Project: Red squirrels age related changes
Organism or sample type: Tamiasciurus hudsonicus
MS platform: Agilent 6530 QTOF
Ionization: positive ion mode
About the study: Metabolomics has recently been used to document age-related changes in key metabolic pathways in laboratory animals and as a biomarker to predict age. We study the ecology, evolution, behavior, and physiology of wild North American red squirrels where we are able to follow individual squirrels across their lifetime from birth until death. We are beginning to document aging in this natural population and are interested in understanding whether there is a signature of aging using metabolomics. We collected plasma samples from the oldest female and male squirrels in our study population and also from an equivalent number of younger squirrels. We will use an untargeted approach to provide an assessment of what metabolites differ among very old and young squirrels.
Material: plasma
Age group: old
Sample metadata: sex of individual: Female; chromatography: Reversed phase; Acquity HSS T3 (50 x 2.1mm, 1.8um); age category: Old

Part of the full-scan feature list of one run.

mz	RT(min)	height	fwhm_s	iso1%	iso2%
301.216	21.22	6.1e3	8	25	-
333.204	21.23	1.2e4	5	20	-
253.216	21.24	7.4e3	6	21	-
455.311	21.24	4.6e3	4	35	-
271.227	21.24	3.4e3	7	18	-
419.243	21.27	1.3e4	4	28	10
378.259	21.27	1.3e4	4	27	9
476.279	21.27	1.0e4	4	37	8
337.236	21.27	8.8e3	6	22	-
454.295	21.27	3.7e3	5	-	-
540.366	21.28	7.0e3	5	37	11
401.233	21.28	6.3e3	4	32	-
562.348	21.28	5.8e3	5	39	-
281.245	21.29	8.9e3	2	23	-
243.196	21.29	7.9e3	3	18	-
183.175	21.29	7.7e3	3	16	-
357.205	21.29	6.0e3	3	23	-
299.257	21.29	2.9e3	4	-	-
355.223	21.29	2.6e3	4	-	-
309.205	21.30	1.3e4	4	18	-
291.197	21.30	3.3e3	4	19	-
283.230	21.30	2.8e3	3	-	-
269.211	21.32	8.4e3	4	16	-
411.307	21.32	3.0e3	4	-	-
402.357	21.33	5.5e3	4	25	-
347.223	21.34	8.0e3	5	-	-
371.327	21.34	7.9e3	4	-	-
393.307	21.34	5.3e3	3	-	-
353.233	21.36	5.3e3	4	23	-
413.268	21.36	4.6e3	3	30	-
373.272	21.36	2.8e3	3	-	-
142.974	21.36	2.7e3	6	-	-
372.345	21.37	4.3e3	3	-	-
486.321	21.39	2.6e3	4	43	-
468.310	21.41	7.6e3	4	-	-
492.310	21.41	3.3e3	5	35	-
490.292	21.42	4.0e3	4	30	-
445.312	21.43	3.0e3	7	30	-
129.980	21.44	2.6e3	39	-	-
293.209	21.45	1.4e4	4	-	-
271.228	21.45	2.8e3	4	-	-
480.309	21.46	3.6e3	4	35	-
370.295	21.47	1.2e4	4	27	-
255.232	21.47	1.1e4	4	16	-
297.242	21.47	5.4e3	5	-	-
335.219	21.47	4.1e3	5	-	-
247.227	21.47	7.2e3	4	17	-
343.131	21.50	4.2e3	3	23	17
399.250	21.52	9.5e3	4	20	-
225.185	21.52	3.4e3	4	-	-
373.241	21.52	2.9e3	6	33	-
289.178	21.52	4.8e3	3	-	-
249.184	21.52	3.9e3	5	25	-
337.235	21.52	3.3e3	4	-	-
297.237	21.54	2.7e3	7	-	-
777.403	21.55	6.0e3	6	48	17
277.215	21.55	4.9e3	3	24	-
398.362	21.55	3.6e3	5	43	-
493.357	21.55	3.3e3	3	30	-
339.194	21.56	1.3e4	4	-	-
561.378	21.56	4.1e3	7	48	-
393.262	21.56	3.8e3	6	29	-
299.201	21.56	3.4e3	5	24	-
301.210	21.56	2.8e3	4	-	-
253.215	21.57	4.2e3	4	19	-
293.210	21.57	1.6e4	4	17	-
349.235	21.57	1.4e4	7	23	-
325.237	21.57	8.9e3	6	22	-
291.248	21.57	4.4e3	3	-	-
455.308	21.59	3.1e3	6	35	-
443.265	21.60	8.8e3	7	25	-
277.212	21.60	5.8e3	6	-	-
307.229	21.60	3.3e3	10	-	-
395.277	21.60	2.7e3	3	-	-
296.229	21.61	5.8e3	8	-	-
368.349	21.64	3.1e3	4	36	-
253.631	21.65	1.2e4	4	25	-
501.320	21.65	4.6e3	5	35	-
263.199	21.65	3.6e3	8	26	-
503.334	21.66	1.0e4	4	33	10
440.314	21.66	5.4e3	3	31	-
445.328	21.66	4.5e3	3	-	-
531.262	21.66	3.2e3	4	-	-
542.324	21.68	1.3e4	4	32	8
564.307	21.68	5.7e3	4	34	-
341.210	21.69	8.0e3	5	29	-
325.216	21.70	8.8e3	4	-	-
289.185	21.70	3.3e3	4	-	-
278.640	21.70	2.7e3	4	-	-
285.228	21.70	2.6e3	6	-	-
309.238	21.71	3.8e3	3	-	-
330.264	21.71	3.6e3	4	-	-
267.230	21.71	3.2e3	5	-	-
369.163	21.71	3.0e3	3	-	-
401.288	21.72	1.7e4	3	22	-
277.216	21.72	1.6e4	4	23	-
540.306	21.72	7.5e3	4	33	-
313.237	21.72	7.5e3	4	-	-
547.260	21.72	3.2e3	4	-	-
379.271	21.72	2.7e3	2	-	-
327.244	21.72	2.6e3	6	-	-
293.210	21.72	9.8e3	5	-	-
351.187	21.72	8.4e3	4	-	-
237.186	21.72	5.8e3	3	-	-
383.222	21.72	4.8e3	3	-	-
337.234	21.72	4.5e3	6	21	-
266.640	21.73	1.3e4	4	31	-
500.284	21.73	3.8e3	4	41	-
938.607	21.73	3.4e3	3	54	-
387.287	21.74	8.8e3	4	34	-
389.304	21.75	6.5e3	4	32	-
116.986	21.77	6.4e3	37	-	-
440.356	21.77	4.0e3	3	-	-
372.305	21.77	3.1e3	4	-	-
282.275	21.77	4.0e3	4	-	-
249.183	21.77	2.6e3	4	-	-
322.270	21.78	1.2e4	3	-	-
111.117	21.79	1.7e4	3	11	-
287.222	21.79	1.1e4	4	18	-
351.249	21.79	3.8e3	5	-	-
427.289	21.79	3.2e3	4	-	-
318.260	21.79	2.9e3	2	-	-
357.278	21.81	1.2e4	4	29	-
489.340	21.81	9.1e3	4	33	-
415.288	21.82	9.1e3	4	32	-
369.385	21.82	3.9e3	5	-	-
293.212	21.82	7.2e3	3	21	-
402.239	21.83	9.6e3	4	26	-
443.097	21.83	6.6e3	4	31	-
430.388	21.83	4.8e3	4	-	-
369.381	21.83	4.7e3	5	28	-
359.195	21.83	4.3e3	3	-	-
394.325	21.83	3.8e3	4	-	-
327.237	21.83	3.5e3	6	-	-
421.116	21.83	3.3e3	3	-	-
264.266	21.83	3.3e3	3	-	-
285.227	21.83	2.9e3	4	-	-
290.639	21.84	1.5e4	3	-	-
327.152	21.84	1.3e4	4	-	-
365.210	21.84	1.1e4	2	-	-
443.307	21.84	1.0e4	2	-	-
296.131	21.84	9.7e3	4	-	-
298.134	21.84	8.8e3	4	-	-
394.209	21.84	8.1e3	4	-	-
533.367	21.84	7.7e3	4	-	-
506.323	21.84	6.4e3	4	-	-
296.203	21.84	3.8e3	3	-	-
307.121	21.84	3.6e3	2	-	-
328.150	21.84	3.4e3	3	-	-
528.306	21.84	3.3e3	3	-	-
318.150	21.84	3.2e3	4	-	-
362.245	21.84	3.0e3	3	-	-
239.133	21.85	1.7e4	4	13	-
341.203	21.85	1.1e4	5	23	-
439.310	21.85	9.1e3	3	-	-
285.138	21.85	8.5e3	4	-	-
361.235	21.85	5.5e3	3	-	-
300.129	21.85	4.1e3	3	-	-
245.151	21.85	3.6e3	2	-	-
528.405	21.85	3.0e3	4	-	-
271.159	21.85	2.9e3	3	-	-
326.170	21.85	2.7e3	4	-	-
493.316	21.85	2.6e3	3	-	-
347.221	21.86	1.7e4	3	22	-
307.227	21.86	7.9e3	4	-	-
407.188	21.86	7.2e3	2	-	-
140.582	21.86	4.7e3	4	-	-
512.341	21.86	3.3e3	3	-	-
500.281	21.87	1.1e4	3	32	-
747.415	21.87	4.8e3	3	54	-
400.379	21.87	4.6e3	4	-	-
503.348	21.87	4.2e3	4	-	-
348.223	21.87	4.1e3	4	-	-
287.626	21.87	3.5e3	3	-	-
598.266	21.87	3.0e3	4	-	-
308.225	21.87	2.6e3	3	-	-
260.641	21.87	4.3e3	3	-	-
459.328	21.87	3.5e3	4	36	-
281.246	21.88	9.7e3	9	28	27
577.393	21.88	5.6e3	3	38	-
104.107	21.88	5.0e3	5	-	-
299.259	21.88	4.8e3	4	-	-
574.265	21.88	4.6e3	3	-	-
537.333	21.88	3.8e3	5	-	-
275.627	21.89	8.5e3	4	33	-
274.626	21.89	7.8e3	4	30	-
878.519	21.89	4.8e3	3	57	-
298.255	21.89	4.7e3	3	-	-
533.284	21.89	2.7e3	3	-	-
476.282	21.90	1.1e4	4	-	-
425.218	21.90	9.7e3	4	-	-
759.955	21.90	5.3e3	3	81	-
578.279	21.90	4.3e3	5	-	-
532.282	21.90	4.0e3	2	-	-
522.785	21.90	3.4e3	3	101	-
276.624	21.90	3.3e3	5	-	-
547.381	21.90	3.1e3	6	35	-
274.125	21.90	3.1e3	4	-	-
591.407	21.90	2.9e3	6	35	-
916.496	21.91	1.3e4	3	51	23
301.216	21.91	8.7e3	7	-	-
464.731	21.91	6.5e3	3	-	-
713.394	21.91	5.8e3	3	72	-
463.730	21.91	4.7e3	4	-	-
763.433	21.91	3.8e3	3	-	-
960.037	21.91	3.4e3	2	-	-
894.514	21.92	7.9e3	3	56	-
910.481	21.92	5.9e3	4	59	24
697.432	21.92	1.5e4	3	47	23
587.293	21.92	1.1e4	3	69	-
361.206	21.92	9.9e3	3	-	-
801.386	21.92	9.8e3	3	41	-
120.995	21.92	9.6e3	4	-	-
644.845	21.92	9.4e3	3	67	-
813.343	21.92	8.0e3	3	-	-
398.691	21.92	6.4e3	3	-	-
466.328	21.92	6.4e3	3	-	-
289.185	21.92	6.3e3	3	-	-
474.160	21.92	6.0e3	4	-	-
811.345	21.92	5.7e3	3	-	-
464.153	21.92	5.2e3	4	-	-
815.345	21.92	4.9e3	3	-	-
823.370	21.92	3.9e3	3	41	-
488.313	21.92	3.2e3	3	44	-
463.230	21.92	3.0e3	3	-	-
715.415	21.92	2.6e3	4	60	-
452.279	21.93	1.6e4	3	-	-
209.086	21.93	1.4e4	5	20	-
476.162	21.93	1.1e4	4	-	-
423.183	21.93	6.2e3	5	-	-
478.158	21.93	5.4e3	5	33	-
404.201	21.93	5.1e3	4	-	-
229.598	21.93	4.3e3	4	-	-
435.138	21.93	4.0e3	4	-	-
665.445	21.93	3.7e3	3	-	-
410.260	21.93	3.0e3	6	-	-
817.362	21.93	2.8e3	3	-	-
474.255	21.94	4.5e3	3	-	-
327.250	21.94	3.8e3	5	-	-
429.296	21.94	3.5e3	4	-	-
475.305	21.94	2.7e3	5	42	-
373.237	21.96	6.4e3	4	24	-
302.223	21.96	4.3e3	5	-	-
431.317	21.97	1.6e4	3	32	-
453.299	21.97	1.1e4	3	-	-
402.356	21.97	9.2e3	3	-	-
140.961	21.97	3.7e3	52	-	-
338.218	21.97	2.8e3	4	-	-
444.315	21.97	2.7e3	3	-	-
465.300	21.98	3.6e3	3	-	-
600.283	21.99	7.2e3	3	38	47
487.323	22.00	4.2e3	7	-	-
798.978	22.01	1.7e4	3	89	-
801.987	22.01	1.6e4	2	85	-
548.300	22.01	1.4e4	3	49	-
287.634	22.01	1.2e4	4	39	-
289.632	22.01	9.8e3	4	57	-
604.292	22.01	8.0e3	3	55	22
270.279	22.01	6.0e3	4	-	-
546.797	22.01	4.9e3	3	-	-
807.966	22.01	4.5e3	3	76	-
610.307	22.01	4.1e3	5	-	-
547.801	22.01	4.1e3	3	-	-
271.658	22.01	4.1e3	3	39	-
573.306	22.01	3.7e3	5	62	-
240.099	22.01	3.5e3	5	-	-
622.269	22.01	3.2e3	3	-	-
287.133	22.02	5.4e3	4	-	-
184.072	22.02	4.7e3	4	-	-
806.964	22.02	3.6e3	3	65	-
560.299	22.02	5.8e3	4	47	-
779.969	22.02	5.7e3	2	77	-
810.974	22.02	5.6e3	3	91	-
104.107	22.02	5.0e3	6	-	-
559.299	22.02	4.6e3	3	51	-
813.982	22.02	4.4e3	3	96	-
782.976	22.02	3.1e3	3	113	-
551.313	22.03	1.4e4	3	53	-
551.810	22.03	8.6e3	4	44	-
997.626	22.03	6.0e3	3	60	-
529.292	22.03	4.5e3	4	-	-
963.641	22.03	4.2e3	2	59	-
518.790	22.03	3.5e3	2	-	-
791.971	22.03	3.1e3	3	-	-
528.294	22.03	3.1e3	7	-	-
290.634	22.03	2.8e3	5	-	-
563.810	22.03	2.7e3	3	-	-
341.208	22.04	8.7e3	4	28	-
501.286	22.04	8.3e3	3	-	-
300.634	22.04	6.8e3	3	35	-
269.626	22.04	4.1e3	4	38	-
499.284	22.04	4.0e3	3	46	-
985.622	22.04	3.8e3	3	-	-
531.338	22.04	3.7e3	5	-	-
299.633	22.04	3.7e3	4	37	-
532.806	22.04	3.6e3	4	55	-
301.634	22.04	3.2e3	3	36	-
373.403	22.04	3.2e3	3	-	-
572.296	22.04	2.8e3	4	-	-
959.609	22.04	2.7e3	2	-	-
268.626	22.04	2.6e3	4	-	-
590.322	22.05	1.2e4	4	40	-
343.196	22.05	1.2e4	2	-	-
258.624	22.05	9.3e3	3	31	-
530.791	22.05	3.8e3	4	-	-
303.646	22.06	4.5e3	4	38	-
454.334	22.06	4.1e3	4	-	-
440.278	22.06	3.5e3	2	-	-
270.624	22.07	1.1e4	3	39	-
363.307	22.07	4.0e3	4	-	-
142.987	22.07	3.8e3	16	-	-
380.335	22.07	3.6e3	5	-	-
347.225	22.07	3.4e3	3	-	-
282.627	22.07	2.6e3	3	-	-
323.224	22.07	1.3e4	3	18	-
309.226	22.07	3.4e3	6	-	-
277.214	22.07	2.7e3	7	-	-
331.227	22.08	1.5e4	4	-	-
508.339	22.08	6.6e3	4	44	19
257.211	22.08	4.4e3	3	-	-
355.231	22.08	2.9e3	5	-	-
326.269	22.08	2.6e3	3	-	-
424.364	22.09	1.3e4	5	30	-
398.363	22.09	1.2e4	3	-	-
145.954	22.09	1.1e4	16	-	-
246.185	22.09	1.0e4	3	-	-
371.274	22.09	8.6e3	3	-	-
99.969	22.09	8.6e3	16	-	-
438.357	22.09	8.5e3	2	-	-
140.994	22.09	7.6e3	46	-	-
407.336	22.09	7.4e3	5	29	-
305.245	22.09	6.6e3	5	30	-
332.236	22.09	5.8e3	4	-	-
101.965	22.09	3.7e3	13	-	-
239.151	22.09	3.2e3	4	-	-
380.255	22.09	3.1e3	7	-	-
299.258	22.10	1.1e4	3	-	-
245.161	22.10	3.4e3	3	-	-
459.319	22.10	3.0e3	6	-	-
451.362	22.11	1.1e4	4	25	-
375.255	22.11	9.9e3	3	-	-
415.299	22.11	9.3e3	3	-	-
283.177	22.11	3.1e3	3	-	-
535.330	22.11	2.9e3	3	-	-
287.632	22.12	1.3e4	5	40	-
289.632	22.12	1.1e4	5	26	-
550.302	22.12	7.8e3	2	-	-
604.293	22.12	6.5e3	4	44	-
287.133	22.12	5.8e3	3	-	-
495.389	22.12	5.2e3	4	-	-
281.643	22.12	2.6e3	3	37	-
807.963	22.12	1.3e4	3	89	-
801.983	22.12	1.3e4	3	85	-
546.797	22.12	7.3e3	3	-	-
806.960	22.12	7.3e3	4	74	-
547.799	22.12	6.4e3	4	-	-
549.800	22.12	6.3e3	4	-	-
813.985	22.12	3.9e3	3	43	-
806.464	22.12	3.9e3	3	-	-
271.659	22.12	3.5e3	3	-	-
800.978	22.12	2.6e3	4	-	-
810.976	22.13	1.1e4	4	93	-
287.635	22.13	8.2e3	8	-	-
819.962	22.13	5.2e3	4	85	-
551.313	22.16	1.7e4	5	68	-
560.299	22.16	6.6e3	6	66	-
822.974	22.16	3.8e3	4	112	-
814.485	22.16	3.4e3	5	-	-
590.323	22.17	8.8e3	6	-	-
283.263	22.17	8.7e3	9	28	-
556.441	22.17	6.1e3	6	34	-
563.315	22.17	4.4e3	5	86	-
605.423	22.17	8.8e3	4	33	10
955.579	22.17	7.2e3	3	59	-
979.577	22.17	7.0e3	3	53	24
649.447	22.17	3.6e3	9	39	-
600.467	22.17	3.3e3	6	-	-
377.237	22.18	1.2e4	4	25	-
786.976	22.18	7.9e3	4	93	-
504.308	22.18	6.1e3	8	-	-
530.790	22.18	5.3e3	4	-	-
184.073	22.18	4.9e3	5	-	-
591.318	22.18	2.8e3	6	-	-
995.612	22.19	1.0e4	3	54	-
536.300	22.19	8.2e3	4	62	-
777.975	22.19	7.5e3	2	-	-
774.976	22.19	7.4e3	3	77	-
506.293	22.19	7.4e3	3	40	-
789.976	22.19	6.9e3	2	43	-
258.625	22.19	5.1e3	5	30	-
766.474	22.19	4.7e3	3	-	-
795.962	22.19	3.0e3	3	75	-
661.449	22.19	2.9e3	5	42	-
515.312	22.20	1.6e4	3	58	-
419.279	22.20	1.4e4	4	27	-
276.633	22.20	6.8e3	4	32	-
570.348	22.20	5.5e3	6	-	-
275.636	22.20	4.3e3	4	-	-
762.977	22.20	3.9e3	2	95	-
270.626	22.20	3.3e3	4	-	-
